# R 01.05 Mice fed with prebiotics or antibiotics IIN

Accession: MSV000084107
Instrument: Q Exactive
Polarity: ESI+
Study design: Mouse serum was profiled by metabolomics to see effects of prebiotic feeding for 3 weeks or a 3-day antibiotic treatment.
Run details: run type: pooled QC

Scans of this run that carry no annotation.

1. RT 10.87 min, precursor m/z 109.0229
Tall (50-100%): 81.0704; 80.0790; 76.0927; 72.9375; 72.9336; 68.0502

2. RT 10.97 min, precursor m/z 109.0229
Tall (50-100%): 71.9410; 68.8671; 67.0550
Medium (10-50%): 64.5456

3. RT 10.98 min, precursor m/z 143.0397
Tall (50-100%): 120.0241
Medium (10-50%): 140.9158; 125.0242; 58.9130

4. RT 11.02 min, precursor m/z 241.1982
Tall (50-100%): 93.0372
Medium (10-50%): 241.1981; 200.2008; 116.0530; 75.0268
Short (0-10%): 238.0853; 176.9591; 148.9775; 115.0575; 95.0860; 88.0766; 81.0706; 69.0707; 67.0550; 62.9906; 57.0707; 53.0833

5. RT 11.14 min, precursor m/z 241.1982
Tall (50-100%): 93.0372
Medium (10-50%): 241.1979; 200.2009; 116.0528; 75.0267
Short (0-10%): 213.1670; 176.9588; 148.9766; 120.0725; 115.0579; 98.9750; 95.0861; 69.0708; 69.0677; 67.0551; 61.9504; 57.0709; 55.0551

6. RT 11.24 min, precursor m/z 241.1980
Tall (50-100%): 93.0371
Medium (10-50%): 241.1977; 200.2005; 116.0528; 75.0267
Short (0-10%): 115.0579; 81.0009; 74.0606; 69.0703; 62.9904; 55.0551

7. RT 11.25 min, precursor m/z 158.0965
Tall (50-100%): 158.0965
Medium (10-50%): 125.0026; 106.9924; 97.0081
Short (0-10%): 148.0184; 143.9774; 141.0181; 130.0081; 120.0237; 117.9597; 115.9644; 95.0862; 94.9439; 78.9976; 76.9334; 74.9379; 66.0122; 55.9351

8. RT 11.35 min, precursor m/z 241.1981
Tall (50-100%): 93.0372
Medium (10-50%): 241.1981; 200.2013; 116.0528; 115.0578; 75.0268
Short (0-10%): 199.9757; 188.2166; 174.1815; 148.9768; 88.0760; 81.0706; 69.0681; 63.9305; 62.9904; 61.0115; 57.0707; 55.0551

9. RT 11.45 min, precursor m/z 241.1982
Tall (50-100%): 93.0372
Medium (10-50%): 241.1981; 200.2014; 116.0529; 75.0268
Short (0-10%): 238.1083; 176.9593; 148.9773; 130.9667; 115.0576; 81.0705; 79.0548; 69.0684; 62.9905; 57.0707; 55.0552

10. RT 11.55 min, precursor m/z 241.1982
Tall (50-100%): 93.0371
Medium (10-50%): 241.1979; 200.2012; 116.0529; 75.0267
Short (0-10%): 199.9756; 176.9600; 148.9769; 115.0575; 93.0704; 77.0422; 69.0709; 59.0321; 57.0706; 56.9478; 55.0551

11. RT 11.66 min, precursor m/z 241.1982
Tall (50-100%): 93.0372
Medium (10-50%): 241.1981; 200.2005; 116.0530; 115.0576; 75.0268
Short (0-10%): 176.9587; 148.9769; 81.9451; 62.9905; 59.0207; 57.0707; 55.0549

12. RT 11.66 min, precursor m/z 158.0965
Tall (50-100%): 158.0965
Medium (10-50%): 125.0028; 106.9923; 97.0080
Short (0-10%): 148.0184; 141.0183; 130.0081; 120.0239; 117.9594; 113.0229; 102.0912; 95.0499; 78.9977; 76.9336; 55.9351

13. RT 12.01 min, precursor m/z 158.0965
Tall (50-100%): 158.0965
Medium (10-50%): 125.0026; 97.0080
Short (0-10%): 148.0186; 141.0182; 130.0080; 120.0238; 117.9596; 115.9644; 106.9923; 102.0916; 91.9940; 91.9545; 78.9977; 76.9335; 55.9351; 54.0498

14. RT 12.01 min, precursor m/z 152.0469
Tall (50-100%): 115.9644; 111.0206; 88.0048
Medium (10-50%): 138.9801; 133.9747; 116.9725; 97.0100
Short (0-10%): 139.9882; 131.9743; 120.0258; 113.9640; 112.0182; 100.0148; 99.0143; 98.9617; 87.0046; 78.9995; 57.9356

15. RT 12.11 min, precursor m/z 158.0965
Tall (50-100%): 158.0965
Medium (10-50%): 125.0026; 106.9923; 97.0081
Short (0-10%): 148.0186; 145.8827; 141.0185; 130.0082; 122.0977; 117.9599; 115.9642; 78.9977; 76.9335; 74.9382; 55.9352

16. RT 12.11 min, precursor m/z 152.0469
Tall (50-100%): 115.9644; 111.0206; 88.0048
Medium (10-50%): 138.9801; 133.9747; 116.9725; 97.0100
Short (0-10%): 139.9881; 131.9743; 120.0258; 117.9599; 113.9639; 100.0147; 99.0141; 98.9617; 87.0046; 78.9995; 57.9356

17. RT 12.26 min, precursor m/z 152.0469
Tall (50-100%): 115.9643; 111.0205; 88.0048
Medium (10-50%): 138.9800; 133.9746; 116.9724; 97.0100
Short (0-10%): 139.9880; 131.9743; 120.0257; 113.9639; 112.0180; 100.0148; 99.0143; 98.9616; 87.0046; 78.9995; 57.9355

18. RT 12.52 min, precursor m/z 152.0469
Tall (50-100%): 115.9643; 111.0206; 88.0048
Medium (10-50%): 138.9801; 133.9747; 116.9724; 97.0100
Short (0-10%): 139.9881; 131.9743; 120.0257; 113.9640; 112.0182; 100.0147; 99.0139; 98.9616; 87.0046; 78.9994; 57.9356

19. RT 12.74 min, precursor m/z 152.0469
Tall (50-100%): 115.9643; 111.0206; 88.0048
Medium (10-50%): 138.9801; 133.9747; 116.9724; 97.0100
Short (0-10%): 139.9880; 131.9743; 120.0257; 113.9639; 112.0181; 100.0148; 99.0141; 98.9616; 87.0046; 78.9994; 57.9356

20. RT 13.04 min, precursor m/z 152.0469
Tall (50-100%): 115.9643; 111.0205; 88.0048
Medium (10-50%): 138.9800; 133.9746; 116.9724; 97.0100
Short (0-10%): 139.9880; 120.0257; 113.9639; 112.0180; 100.0146; 99.0141; 98.9616; 87.0046; 78.9994; 69.9941; 57.9356

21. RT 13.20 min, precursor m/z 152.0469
Tall (50-100%): 115.9643; 111.0205; 88.0048
Medium (10-50%): 138.9800; 133.9747; 97.0100
Short (0-10%): 139.9879; 131.9743; 120.0257; 116.9724; 113.9640; 112.0181; 100.0147; 99.0142; 87.0047; 78.9994; 69.9940; 57.9356

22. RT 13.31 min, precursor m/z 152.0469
Tall (50-100%): 111.0205; 88.0048
Medium (10-50%): 138.9800; 133.9746; 115.9643; 97.0100
Short (0-10%): 139.9879; 120.0257; 116.9724; 113.9639; 112.0181; 100.0147; 99.0142; 89.0024; 87.0046; 78.9994; 69.9941; 57.9356

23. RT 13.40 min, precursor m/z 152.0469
Tall (50-100%): 111.0205; 88.0048
Medium (10-50%): 133.9747; 115.9643; 97.0100
Short (0-10%): 139.9880; 138.9800; 120.0256; 116.9724; 113.9639; 112.0181; 110.0203; 100.0147; 99.0142; 89.0024; 87.0046; 78.9994; 69.9941

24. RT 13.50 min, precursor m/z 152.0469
Tall (50-100%): 111.0205; 88.0048
Medium (10-50%): 133.9746; 115.9642; 97.0100
Short (0-10%): 139.9879; 138.9799; 116.9724; 113.9639; 112.0180; 110.0203; 100.0146; 99.0142; 98.9617; 89.0024; 87.0046; 78.9994; 69.9941

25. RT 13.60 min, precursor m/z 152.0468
Tall (50-100%): 111.0204; 88.0047
Medium (10-50%): 133.9745; 115.9642; 97.0099
Short (0-10%): 139.9878; 138.9799; 131.9742; 116.9723; 113.9638; 112.0180; 110.0203; 100.0146; 99.0140; 89.0023; 87.0046; 78.9994; 69.9940

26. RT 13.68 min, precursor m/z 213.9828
Tall (50-100%): 172.9564; 149.9404
Medium (10-50%): 131.9298; 90.9038
Short (0-10%): 213.9831; 190.9672; 172.1698; 167.9509; 158.0268; 143.9749; 141.0005; 125.9642; 108.9143; 102.9487; 95.0500; 88.0759; 57.0706; 53.0394

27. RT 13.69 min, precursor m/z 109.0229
Tall (50-100%): 72.9381; 68.0500; 61.9992

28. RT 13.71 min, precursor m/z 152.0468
Tall (50-100%): 111.0205; 88.0047
Medium (10-50%): 133.9745; 115.9642; 97.0099
Short (0-10%): 139.9879; 138.9799; 116.9724; 113.9638; 112.0180; 110.0203; 100.0145; 99.0140; 98.9617; 89.0024; 87.0046; 78.9994; 69.9941

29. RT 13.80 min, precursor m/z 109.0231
Tall (50-100%): 69.0992
Medium (10-50%): 92.0654; 80.0672

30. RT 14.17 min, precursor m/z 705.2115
Tall (50-100%): 91.0580
Medium (10-50%): 705.2121; 448.1193; 447.1200; 374.0999; 373.0997; 372.1021; 300.0607; 287.0079; 285.0070; 225.0425; 114.0738; 93.0549; 92.0567; 73.0476
Short (0-10%): 446.1225; 299.0595; 167.0558
